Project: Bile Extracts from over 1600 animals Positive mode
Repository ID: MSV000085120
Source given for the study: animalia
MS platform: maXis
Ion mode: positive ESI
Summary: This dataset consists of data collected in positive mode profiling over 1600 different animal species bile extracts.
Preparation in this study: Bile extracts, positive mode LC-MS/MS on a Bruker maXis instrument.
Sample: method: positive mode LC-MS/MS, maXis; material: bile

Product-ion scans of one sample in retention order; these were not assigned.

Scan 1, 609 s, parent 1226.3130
strong (>30%): 1226.3191
medium (5-30%): 158.9665 226.9163 226.9489 355.0723 357.0723 371.0864 372.0874 430.0843 488.8648

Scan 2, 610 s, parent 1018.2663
strong (>30%): 1018.2665
medium (5-30%): 216.9185 226.9530 237.0739 299.0606 336.9319 355.0657 357.0830 359.0382 362.0173

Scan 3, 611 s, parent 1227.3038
strong (>30%): 1225.3090 1227.3087
medium (5-30%): 226.9506 355.0625 356.0667 357.0732 371.1021 373.0977 429.0874 1225.0571

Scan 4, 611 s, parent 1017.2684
strong (>30%): 1017.2623
medium (5-30%): 226.9513 237.0793 299.0626 352.8904 355.0616 356.0638 357.0674 359.0293 371.0912

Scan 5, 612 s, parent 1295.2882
strong (>30%): 541.1182 542.1254 543.1224 615.1420 729.1480 1226.3079 1227.3203
medium (5-30%): 359.0552 467.1134 1225.3114

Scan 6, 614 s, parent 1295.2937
strong (>30%): 467.1010 541.1201 542.1201 543.1220 615.1367 616.1392 729.1495 1227.3029
medium (5-30%): 1225.2988 1226.3202

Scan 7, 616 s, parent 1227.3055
strong (>30%): 1225.3071 1227.3110
medium (5-30%): 355.0690 356.0691 357.0697 371.1032
weak (<5%): 299.0623 359.0180 373.1025 431.0863

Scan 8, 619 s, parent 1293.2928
strong (>30%): 467.1031 541.1221 542.1259 1227.3091
medium (5-30%): 468.1030 543.1201 615.1400 729.1523 1225.3035 1228.3096

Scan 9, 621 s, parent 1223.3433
strong (>30%): 299.0590 355.0661 356.0709 371.0977 372.1004 429.0892
medium (5-30%): 357.0601 359.0283 373.0941 430.0823

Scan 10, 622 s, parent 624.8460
strong (>30%): 216.9244 226.9503 622.0334
medium (5-30%): 158.9617 200.9486 218.9194 477.9870 540.0110 558.0148 623.0342

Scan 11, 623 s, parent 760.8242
strong (>30%): 216.9189 226.9514
medium (5-30%): 158.9620 176.0688 218.9181 286.9584 294.9448 352.8859 362.9216 420.8868

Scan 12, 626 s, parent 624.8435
strong (>30%): 216.9223 226.9504 622.0333
medium (5-30%): 158.9644 216.8911 455.9855 477.9885 539.9954 558.0156 623.0204
